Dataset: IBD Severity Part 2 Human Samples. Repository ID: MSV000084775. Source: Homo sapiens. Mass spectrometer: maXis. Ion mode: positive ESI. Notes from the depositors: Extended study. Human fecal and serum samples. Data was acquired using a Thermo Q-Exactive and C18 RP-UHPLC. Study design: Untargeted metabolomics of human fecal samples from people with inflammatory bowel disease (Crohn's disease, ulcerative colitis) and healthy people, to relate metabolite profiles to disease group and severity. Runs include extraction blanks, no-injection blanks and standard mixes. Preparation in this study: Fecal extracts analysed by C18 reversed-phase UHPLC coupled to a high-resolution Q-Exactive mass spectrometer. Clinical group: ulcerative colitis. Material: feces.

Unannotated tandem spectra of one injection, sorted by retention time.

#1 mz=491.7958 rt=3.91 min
Masse 475.170 Int. 19; Masse 265.163 Int. 4; Masse 241.132 Int. 4; Masse 177.111 Int. 17; Masse 166.089 Int. 5; Masse 155.100 Int. 13; Masse 146.093 Int. 4; Masse 144.079 Int. 6; Masse 133.086 Int. 100; Masse 124.080 Int. 22; Masse 102.067 Int. 23; Masse 89.059 Int. 57; Masse 87.045 Int. 7; Masse 80.056 Int. 8

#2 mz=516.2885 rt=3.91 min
Masse 516.283 Int. 100; Masse 514.276 Int. 1; Masse 513.777 Int. 3; Masse 513.275 Int. 4; Masse 177.113 Int. 1; Masse 166.090 Int. 1; Masse 144.078 Int. 1; Masse 133.086 Int. 1; Masse 89.061 Int. 1

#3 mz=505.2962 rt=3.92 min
Masse 479.247 Int. 5; Masse 283.175 Int. 5; Masse 265.164 Int. 8; Masse 221.140 Int. 20; Masse 210.115 Int. 13; Masse 188.103 Int. 25; Masse 177.113 Int. 62; Masse 166.090 Int. 42; Masse 144.077 Int. 69; Masse 134.090 Int. 10; Masse 133.086 Int. 100; Masse 90.063 Int. 5; Masse 89.060 Int. 72; Masse 87.045 Int. 5

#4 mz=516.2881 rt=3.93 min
Masse 516.283 Int. 100; Masse 514.278 Int. 1; Masse 513.777 Int. 3; Masse 513.275 Int. 4; Masse 177.113 Int. 1; Masse 144.076 Int. 1; Masse 133.086 Int. 1; Masse 89.060 Int. 1

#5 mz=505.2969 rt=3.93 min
Masse 232.127 Int. 5; Masse 221.140 Int. 24; Masse 210.116 Int. 10; Masse 188.104 Int. 24; Masse 177.112 Int. 49; Masse 166.090 Int. 44; Masse 144.077 Int. 63; Masse 134.089 Int. 6; Masse 133.086 Int. 100; Masse 131.071 Int. 8; Masse 124.081 Int. 6; Masse 122.064 Int. 7; Masse 90.063 Int. 5; Masse 89.060 Int. 71

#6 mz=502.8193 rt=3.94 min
Masse 501.263 Int. 6; Masse 265.164 Int. 5; Masse 221.139 Int. 17; Masse 210.116 Int. 10; Masse 188.103 Int. 18; Masse 177.113 Int. 49; Masse 166.091 Int. 44; Masse 144.077 Int. 53; Masse 134.090 Int. 8; Masse 133.086 Int. 100; Masse 122.064 Int. 5; Masse 102.068 Int. 5; Masse 89.060 Int. 66; Masse 87.045 Int. 7

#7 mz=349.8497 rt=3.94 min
Masse 349.846 Int. 58; Masse 347.135 Int. 39; Masse 284.135 Int. 34; Masse 277.100 Int. 87; Masse 262.127 Int. 49; Masse 252.087 Int. 33; Masse 251.084 Int. 100; Masse 240.115 Int. 55; Masse 233.070 Int. 62; Masse 218.100 Int. 50; Masse 189.043 Int. 48; Masse 183.080 Int. 34; Masse 163.028 Int. 36; Masse 89.060 Int. 91

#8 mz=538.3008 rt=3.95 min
Masse 538.296 Int. 100; Masse 536.293 Int. 1; Masse 535.791 Int. 2; Masse 535.285 Int. 4; Masse 210.116 Int. 1; Masse 166.089 Int. 1; Masse 144.078 Int. 1; Masse 133.087 Int. 1; Masse 89.061 Int. 1

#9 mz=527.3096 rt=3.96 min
Masse 375.199 Int. 6; Masse 265.162 Int. 6; Masse 232.129 Int. 12; Masse 221.139 Int. 31; Masse 210.116 Int. 19; Masse 188.103 Int. 32; Masse 177.113 Int. 64; Masse 175.098 Int. 7; Masse 166.091 Int. 52; Masse 144.077 Int. 67; Masse 134.089 Int. 6; Masse 133.086 Int. 100; Masse 131.071 Int. 7; Masse 89.060 Int. 58

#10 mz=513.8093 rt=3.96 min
Masse 199.125 Int. 6; Masse 177.113 Int. 35; Masse 155.100 Int. 11; Masse 146.095 Int. 17; Masse 144.078 Int. 7; Masse 134.088 Int. 5; Masse 133.086 Int. 100; Masse 131.070 Int. 11; Masse 124.080 Int. 26; Masse 111.072 Int. 6; Masse 102.069 Int. 27; Masse 89.060 Int. 76; Masse 80.055 Int. 14; Masse 73.029 Int. 9

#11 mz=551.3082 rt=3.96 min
Masse 551.304 Int. 100; Masse 516.288 Int. 21; Masse 510.755 Int. 4; Masse 475.183 Int. 6; Masse 406.284 Int. 3; Masse 317.097 Int. 4; Masse 299.135 Int. 5; Masse 269.134 Int. 5; Masse 195.057 Int. 3; Masse 152.991 Int. 3

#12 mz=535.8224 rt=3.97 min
Masse 283.175 Int. 11; Masse 276.157 Int. 8; Masse 265.162 Int. 7; Masse 254.146 Int. 7; Masse 232.129 Int. 11; Masse 221.139 Int. 31; Masse 210.116 Int. 30; Masse 188.104 Int. 46; Masse 178.117 Int. 9; Masse 177.112 Int. 53; Masse 166.091 Int. 61; Masse 144.078 Int. 77; Masse 133.086 Int. 100; Masse 89.059 Int. 64

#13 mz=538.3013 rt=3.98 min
Masse 538.296 Int. 100; Masse 536.289 Int. 1; Masse 535.789 Int. 2; Masse 535.288 Int. 3; Masse 177.112 Int. 1; Masse 166.090 Int. 1; Masse 144.077 Int. 1; Masse 133.086 Int. 1; Masse 89.061 Int. 1

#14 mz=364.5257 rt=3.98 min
Masse 337.172 Int. 39; Masse 284.142 Int. 30; Masse 278.103 Int. 37; Masse 277.096 Int. 87; Masse 262.125 Int. 24; Masse 251.085 Int. 31; Masse 249.120 Int. 32; Masse 240.109 Int. 31; Masse 233.071 Int. 100; Masse 218.096 Int. 58; Masse 207.052 Int. 58; Masse 196.088 Int. 74; Masse 174.072 Int. 45; Masse 161.062 Int. 30

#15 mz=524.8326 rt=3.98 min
Masse 523.276 Int. 7; Masse 283.177 Int. 8; Masse 265.170 Int. 8; Masse 221.140 Int. 22; Masse 210.117 Int. 11; Masse 188.103 Int. 24; Masse 177.113 Int. 51; Masse 175.097 Int. 6; Masse 166.090 Int. 49; Masse 144.077 Int. 60; Masse 134.090 Int. 9; Masse 133.086 Int. 100; Masse 117.093 Int. 6; Masse 89.060 Int. 72

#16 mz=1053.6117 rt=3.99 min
Masse 1053.606 Int. 100

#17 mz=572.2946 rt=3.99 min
Masse 550.282 Int. 2; Masse 548.273 Int. 3; Masse 547.282 Int. 14; Masse 546.782 Int. 27; Masse 546.281 Int. 55; Masse 545.260 Int. 2; Masse 539.802 Int. 5; Masse 539.303 Int. 28; Masse 538.801 Int. 50; Masse 538.295 Int. 100; Masse 524.263 Int. 10; Masse 414.205 Int. 4; Masse 251.078 Int. 2; Masse 233.070 Int. 2

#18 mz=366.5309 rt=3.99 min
Masse 364.855 Int. 100; Masse 363.238 Int. 38; Masse 316.956 Int. 29; Masse 303.109 Int. 49; Masse 280.943 Int. 34; Masse 277.096 Int. 94; Masse 262.129 Int. 68; Masse 240.111 Int. 82; Masse 233.068 Int. 33; Masse 218.101 Int. 64

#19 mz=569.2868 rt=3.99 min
Masse 549.128 Int. 6; Masse 547.284 Int. 29; Masse 546.780 Int. 64; Masse 546.278 Int. 97; Masse 539.800 Int. 5; Masse 539.303 Int. 17; Masse 538.796 Int. 45; Masse 538.293 Int. 100; Masse 535.793 Int. 4; Masse 535.280 Int. 6; Masse 524.265 Int. 4; Masse 436.216 Int. 7; Masse 419.986 Int. 5; Masse 86.097 Int. 4

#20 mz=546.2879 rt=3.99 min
Masse 546.283 Int. 47; Masse 331.226 Int. 9; Masse 265.167 Int. 8; Masse 254.144 Int. 8; Masse 232.131 Int. 12; Masse 221.140 Int. 25; Masse 210.119 Int. 23; Masse 188.104 Int. 35; Masse 177.112 Int. 61; Masse 166.091 Int. 36; Masse 144.077 Int. 78; Masse 133.087 Int. 100; Masse 131.070 Int. 10; Masse 89.060 Int. 59

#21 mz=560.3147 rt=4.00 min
Masse 560.310 Int. 100; Masse 558.302 Int. 1; Masse 557.801 Int. 2; Masse 557.301 Int. 3; Masse 166.090 Int. 1; Masse 144.077 Int. 1; Masse 133.086 Int. 1; Masse 89.060 Int. 1

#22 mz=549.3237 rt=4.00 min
Masse 265.165 Int. 7; Masse 254.143 Int. 8; Masse 232.130 Int. 10; Masse 221.139 Int. 22; Masse 210.117 Int. 13; Masse 188.103 Int. 37; Masse 177.113 Int. 50; Masse 166.090 Int. 57; Masse 144.077 Int. 63; Masse 134.090 Int. 5; Masse 133.086 Int. 100; Masse 131.070 Int. 8; Masse 122.064 Int. 5; Masse 89.060 Int. 66

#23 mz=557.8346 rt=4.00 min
Masse 549.819 Int. 15; Masse 549.318 Int. 33; Masse 309.193 Int. 9; Masse 276.155 Int. 16; Masse 254.144 Int. 18; Masse 232.129 Int. 27; Masse 221.138 Int. 21; Masse 210.116 Int. 51; Masse 188.104 Int. 57; Masse 177.111 Int. 68; Masse 166.091 Int. 100; Masse 144.077 Int. 82; Masse 133.086 Int. 91; Masse 89.060 Int. 84

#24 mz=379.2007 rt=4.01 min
Masse 379.198 Int. 100; Masse 321.125 Int. 8; Masse 303.112 Int. 7; Masse 297.125 Int. 12; Masse 284.134 Int. 12; Masse 277.096 Int. 20; Masse 262.124 Int. 16; Masse 251.081 Int. 18; Masse 240.112 Int. 17; Masse 233.069 Int. 12; Masse 218.099 Int. 19; Masse 207.057 Int. 10; Masse 196.085 Int. 11; Masse 89.061 Int. 12

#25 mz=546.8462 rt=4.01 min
Masse 283.174 Int. 6; Masse 265.168 Int. 6; Masse 232.129 Int. 11; Masse 221.139 Int. 24; Masse 210.117 Int. 21; Masse 188.104 Int. 31; Masse 177.113 Int. 55; Masse 175.096 Int. 5; Masse 166.090 Int. 62; Masse 155.098 Int. 5; Masse 144.077 Int. 78; Masse 134.090 Int. 5; Masse 133.086 Int. 100; Masse 89.060 Int. 87

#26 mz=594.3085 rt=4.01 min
Masse 570.293 Int. 4; Masse 569.790 Int. 4; Masse 569.294 Int. 13; Masse 568.792 Int. 41; Masse 568.290 Int. 71; Masse 561.812 Int. 6; Masse 561.311 Int. 22; Masse 560.810 Int. 57; Masse 560.309 Int. 100; Masse 546.778 Int. 5; Masse 546.276 Int. 5; Masse 277.099 Int. 2; Masse 144.076 Int. 2

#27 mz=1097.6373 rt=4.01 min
Masse 1097.624 Int. 100; Masse 1093.676 Int. 5; Masse 1008.382 Int. 2

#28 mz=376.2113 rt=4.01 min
Masse 365.147 Int. 31; Masse 329.098 Int. 27; Masse 321.121 Int. 49; Masse 312.908 Int. 25; Masse 297.126 Int. 100; Masse 294.106 Int. 25; Masse 284.117 Int. 23; Masse 277.092 Int. 42; Masse 240.111 Int. 30; Masse 233.074 Int. 27; Masse 207.053 Int. 35; Masse 174.073 Int. 26; Masse 125.003 Int. 32; Masse 120.008 Int. 23

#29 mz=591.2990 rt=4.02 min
Masse 569.797 Int. 5; Masse 569.299 Int. 30; Masse 568.795 Int. 59; Masse 568.292 Int. 93; Masse 561.313 Int. 9; Masse 560.808 Int. 52; Masse 560.312 Int. 100; Masse 557.304 Int. 8; Masse 546.783 Int. 4; Masse 546.275 Int. 7; Masse 277.096 Int. 4; Masse 251.082 Int. 3; Masse 133.086 Int. 5; Masse 89.059 Int. 4

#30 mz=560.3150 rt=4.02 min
Masse 560.309 Int. 100; Masse 558.305 Int. 1; Masse 557.801 Int. 2; Masse 557.300 Int. 4; Masse 166.090 Int. 1; Masse 144.077 Int. 1; Masse 133.086 Int. 1; Masse 89.060 Int. 1

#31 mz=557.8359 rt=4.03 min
Masse 549.318 Int. 12; Masse 254.145 Int. 16; Masse 221.138 Int. 19; Masse 210.117 Int. 20; Masse 188.103 Int. 52; Masse 177.112 Int. 71; Masse 166.091 Int. 65; Masse 155.102 Int. 11; Masse 144.077 Int. 77; Masse 134.089 Int. 10; Masse 133.085 Int. 100; Masse 102.067 Int. 14; Masse 89.060 Int. 78; Masse 87.043 Int. 12

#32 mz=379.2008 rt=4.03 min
Masse 379.197 Int. 100; Masse 365.148 Int. 15; Masse 321.118 Int. 17; Masse 297.130 Int. 17; Masse 284.135 Int. 12; Masse 277.095 Int. 17; Masse 251.078 Int. 20; Masse 240.109 Int. 27; Masse 218.100 Int. 10; Masse 207.055 Int. 17; Masse 196.085 Int. 19; Masse 189.045 Int. 10; Masse 174.073 Int. 11; Masse 89.061 Int. 27

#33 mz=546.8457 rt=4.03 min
Masse 283.178 Int. 7; Masse 265.167 Int. 8; Masse 232.126 Int. 6; Masse 221.138 Int. 24; Masse 210.118 Int. 17; Masse 188.102 Int. 37; Masse 177.113 Int. 60; Masse 166.090 Int. 48; Masse 155.100 Int. 5; Masse 144.077 Int. 73; Masse 133.086 Int. 100; Masse 131.070 Int. 9; Masse 122.063 Int. 8; Masse 89.060 Int. 80

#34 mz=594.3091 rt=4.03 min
Masse 591.327 Int. 4; Masse 569.784 Int. 4; Masse 569.291 Int. 10; Masse 568.792 Int. 24; Masse 568.291 Int. 52; Masse 562.320 Int. 3; Masse 561.810 Int. 8; Masse 561.310 Int. 15; Masse 560.810 Int. 44; Masse 560.312 Int. 100; Masse 546.285 Int. 4; Masse 524.269 Int. 4; Masse 494.259 Int. 3; Masse 199.097 Int. 4

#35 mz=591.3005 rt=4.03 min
Masse 571.310 Int. 6; Masse 569.794 Int. 9; Masse 568.792 Int. 46; Masse 568.289 Int. 75; Masse 561.311 Int. 14; Masse 560.812 Int. 58; Masse 560.310 Int. 100; Masse 557.309 Int. 7; Masse 546.273 Int. 9; Masse 454.867 Int. 6; Masse 343.163 Int. 6; Masse 178.113 Int. 6; Masse 133.085 Int. 7; Masse 111.043 Int. 7

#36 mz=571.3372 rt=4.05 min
Masse 283.176 Int. 7; Masse 265.166 Int. 8; Masse 254.142 Int. 8; Masse 232.129 Int. 16; Masse 221.139 Int. 20; Masse 210.117 Int. 30; Masse 188.103 Int. 42; Masse 177.112 Int. 50; Masse 166.090 Int. 74; Masse 144.077 Int. 81; Masse 134.090 Int. 6; Masse 133.086 Int. 100; Masse 131.071 Int. 6; Masse 89.060 Int. 63

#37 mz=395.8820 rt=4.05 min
Masse 395.878 Int. 22; Masse 394.207 Int. 47; Masse 393.872 Int. 100; Masse 365.156 Int. 5; Masse 321.123 Int. 5; Masse 284.140 Int. 5; Masse 277.095 Int. 10; Masse 262.125 Int. 7; Masse 251.082 Int. 6; Masse 240.110 Int. 12; Masse 233.069 Int. 7; Masse 218.100 Int. 6; Masse 196.091 Int. 5; Masse 133.086 Int. 6

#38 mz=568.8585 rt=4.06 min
Masse 567.293 Int. 7; Masse 567.146 Int. 16; Masse 549.137 Int. 11; Masse 265.163 Int. 6; Masse 232.130 Int. 12; Masse 221.138 Int. 22; Masse 210.116 Int. 23; Masse 188.103 Int. 45; Masse 177.113 Int. 59; Masse 175.096 Int. 6; Masse 166.090 Int. 75; Masse 144.077 Int. 68; Masse 133.086 Int. 100; Masse 89.060 Int. 64

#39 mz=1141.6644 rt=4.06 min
Masse 1141.659 Int. 100; Masse 1137.689 Int. 3; Masse 792.195 Int. 5

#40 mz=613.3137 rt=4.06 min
Masse 611.280 Int. 5; Masse 593.310 Int. 5; Masse 592.797 Int. 6; Masse 591.811 Int. 8; Masse 591.309 Int. 29; Masse 590.806 Int. 44; Masse 590.307 Int. 89; Masse 583.825 Int. 5; Masse 583.327 Int. 21; Masse 582.824 Int. 57; Masse 582.321 Int. 100; Masse 568.796 Int. 6; Masse 568.295 Int. 10; Masse 515.264 Int. 4

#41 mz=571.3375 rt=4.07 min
Masse 568.148 Int. 11; Masse 550.139 Int. 10; Masse 254.144 Int. 13; Masse 232.131 Int. 13; Masse 221.139 Int. 31; Masse 210.116 Int. 19; Masse 188.103 Int. 57; Masse 178.116 Int. 11; Masse 177.113 Int. 60; Masse 166.090 Int. 94; Masse 144.078 Int. 87; Masse 134.090 Int. 15; Masse 133.086 Int. 100; Masse 89.060 Int. 84

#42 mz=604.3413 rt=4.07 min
Masse 604.335 Int. 100; Masse 602.337 Int. 1; Masse 601.829 Int. 2; Masse 601.327 Int. 3; Masse 210.116 Int. 1; Masse 188.104 Int. 1; Masse 166.090 Int. 1; Masse 144.077 Int. 1; Masse 133.086 Int. 1; Masse 89.060 Int. 1

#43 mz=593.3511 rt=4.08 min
Masse 283.174 Int. 6; Masse 265.164 Int. 7; Masse 254.143 Int. 11; Masse 232.129 Int. 19; Masse 221.139 Int. 20; Masse 210.116 Int. 29; Masse 188.103 Int. 54; Masse 178.115 Int. 6; Masse 177.113 Int. 59; Masse 166.091 Int. 78; Masse 144.077 Int. 67; Masse 134.089 Int. 8; Masse 133.086 Int. 100; Masse 89.060 Int. 51

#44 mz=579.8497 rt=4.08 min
Masse 265.164 Int. 6; Masse 221.139 Int. 14; Masse 199.126 Int. 12; Masse 177.113 Int. 54; Masse 175.098 Int. 6; Masse 155.100 Int. 27; Masse 146.094 Int. 11; Masse 133.086 Int. 100; Masse 124.081 Int. 23; Masse 111.072 Int. 6; Masse 102.068 Int. 18; Masse 89.060 Int. 49; Masse 87.044 Int. 7; Masse 80.055 Int. 7

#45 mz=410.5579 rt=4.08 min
Masse 408.883 Int. 100; Masse 393.872 Int. 7; Masse 321.122 Int. 8; Masse 277.099 Int. 12; Masse 262.126 Int. 6; Masse 251.080 Int. 8; Masse 233.072 Int. 14; Masse 221.142 Int. 6; Masse 218.099 Int. 9; Masse 207.054 Int. 5; Masse 189.046 Int. 6; Masse 174.073 Int. 7; Masse 133.086 Int. 6; Masse 89.059 Int. 9

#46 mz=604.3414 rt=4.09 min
Masse 604.335 Int. 100; Masse 602.335 Int. 1; Masse 601.832 Int. 2; Masse 601.326 Int. 3; Masse 188.102 Int. 1; Masse 177.111 Int. 1; Masse 166.090 Int. 1; Masse 144.077 Int. 1; Masse 133.086 Int. 1; Masse 89.060 Int. 1

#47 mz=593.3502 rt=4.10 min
Masse 591.314 Int. 9; Masse 343.165 Int. 8; Masse 265.166 Int. 6; Masse 254.142 Int. 9; Masse 232.130 Int. 22; Masse 221.139 Int. 20; Masse 210.117 Int. 27; Masse 188.104 Int. 47; Masse 177.112 Int. 54; Masse 166.090 Int. 61; Masse 144.077 Int. 71; Masse 134.089 Int. 8; Masse 133.086 Int. 100; Masse 89.060 Int. 60

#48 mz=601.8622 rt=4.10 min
Masse 593.845 Int. 8; Masse 593.341 Int. 20; Masse 265.165 Int. 8; Masse 254.141 Int. 11; Masse 232.128 Int. 16; Masse 221.139 Int. 16; Masse 210.117 Int. 24; Masse 188.103 Int. 39; Masse 177.112 Int. 61; Masse 166.091 Int. 64; Masse 144.077 Int. 45; Masse 133.087 Int. 100; Masse 131.070 Int. 11; Masse 89.060 Int. 55

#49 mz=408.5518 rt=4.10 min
Masse 321.122 Int. 50; Masse 303.113 Int. 24; Masse 277.095 Int. 56; Masse 262.124 Int. 35; Masse 251.080 Int. 36; Masse 240.111 Int. 40; Masse 233.071 Int. 28; Masse 218.099 Int. 32; Masse 196.086 Int. 28; Masse 177.111 Int. 45; Masse 161.064 Int. 35; Masse 133.086 Int. 99; Masse 89.060 Int. 100; Masse 73.029 Int. 35

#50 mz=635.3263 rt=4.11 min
Masse 615.332 Int. 7; Masse 613.314 Int. 12; Masse 612.823 Int. 40; Masse 612.767 Int. 7; Masse 612.317 Int. 100; Masse 605.834 Int. 10; Masse 605.323 Int. 16; Masse 604.839 Int. 62; Masse 604.336 Int. 78; Masse 583.807 Int. 7; Masse 265.165 Int. 8; Masse 229.157 Int. 31; Masse 199.093 Int. 9; Masse 133.085 Int. 15

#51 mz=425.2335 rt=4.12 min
Masse 425.229 Int. 88; Masse 423.223 Int. 100; Masse 408.882 Int. 3; Masse 365.151 Int. 2; Masse 277.094 Int. 5; Masse 262.125 Int. 3; Masse 240.112 Int. 5; Masse 218.099 Int. 3; Masse 144.078 Int. 4; Masse 133.087 Int. 5; Masse 89.060 Int. 4

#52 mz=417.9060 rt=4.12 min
Masse 299.139 Int. 27; Masse 232.129 Int. 18; Masse 221.139 Int. 30; Masse 196.086 Int. 19; Masse 188.103 Int. 21; Masse 177.113 Int. 56; Masse 174.072 Int. 23; Masse 166.089 Int. 49; Masse 152.059 Int. 16; Masse 144.077 Int. 58; Masse 137.062 Int. 22; Masse 134.090 Int. 17; Masse 133.086 Int. 100; Masse 89.060 Int. 97

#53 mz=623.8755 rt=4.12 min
Masse 622.029 Int. 100; Masse 166.091 Int. 2; Masse 144.077 Int. 2; Masse 133.086 Int. 3

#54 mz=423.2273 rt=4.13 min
Masse 423.223 Int. 100; Masse 420.737 Int. 7; Masse 420.232 Int. 5; Masse 408.889 Int. 2; Masse 277.096 Int. 2; Masse 262.125 Int. 4; Masse 240.113 Int. 3; Masse 233.068 Int. 2; Masse 218.099 Int. 3; Masse 196.088 Int. 3; Masse 177.110 Int. 2; Masse 144.077 Int. 5; Masse 133.085 Int. 5; Masse 89.061 Int. 5

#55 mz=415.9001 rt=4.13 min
Masse 284.139 Int. 19; Masse 262.127 Int. 17; Masse 221.138 Int. 55; Masse 196.088 Int. 17; Masse 188.100 Int. 24; Masse 177.112 Int. 84; Masse 174.072 Int. 71; Masse 166.090 Int. 39; Masse 161.064 Int. 28; Masse 152.059 Int. 37; Masse 144.077 Int. 73; Masse 137.062 Int. 41; Masse 133.086 Int. 99; Masse 89.059 Int. 100

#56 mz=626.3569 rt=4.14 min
Masse 626.348 Int. 100; Masse 624.033 Int. 3; Masse 623.843 Int. 3; Masse 623.341 Int. 4; Masse 623.031 Int. 16; Masse 221.139 Int. 4; Masse 199.126 Int. 4; Masse 177.112 Int. 12; Masse 155.099 Int. 5; Masse 133.086 Int. 20; Masse 124.081 Int. 3; Masse 102.067 Int. 3; Masse 89.060 Int. 12; Masse 87.044 Int. 2

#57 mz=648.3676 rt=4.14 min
Masse 648.362 Int. 100; Masse 646.360 Int. 1; Masse 645.862 Int. 2; Masse 645.353 Int. 3; Masse 254.142 Int. 1; Masse 232.129 Int. 1; Masse 210.117 Int. 1; Masse 188.104 Int. 1; Masse 177.112 Int. 1; Masse 166.090 Int. 1; Masse 144.078 Int. 1; Masse 133.086 Int. 2; Masse 89.060 Int. 1

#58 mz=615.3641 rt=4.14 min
Masse 399.118 Int. 9; Masse 265.167 Int. 14; Masse 254.143 Int. 17; Masse 232.131 Int. 27; Masse 221.138 Int. 29; Masse 210.118 Int. 34; Masse 188.103 Int. 44; Masse 177.113 Int. 39; Masse 166.090 Int. 64; Masse 144.078 Int. 77; Masse 134.090 Int. 8; Masse 133.086 Int. 100; Masse 89.060 Int. 59; Masse 87.044 Int. 10

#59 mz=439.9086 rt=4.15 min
Masse 439.905 Int. 100; Masse 438.233 Int. 49; Masse 437.899 Int. 68; Masse 423.224 Int. 3; Masse 188.106 Int. 2; Masse 144.077 Int. 2; Masse 133.087 Int. 3; Masse 89.061 Int. 2

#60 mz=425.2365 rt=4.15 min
Masse 423.225 Int. 22; Masse 349.185 Int. 14; Masse 221.138 Int. 13; Masse 177.112 Int. 57; Masse 168.105 Int. 12; Masse 166.089 Int. 12; Masse 146.094 Int. 14; Masse 144.077 Int. 32; Masse 133.086 Int. 86; Masse 124.081 Int. 33; Masse 102.068 Int. 28; Masse 89.060 Int. 100; Masse 80.056 Int. 14; Masse 73.029 Int. 18
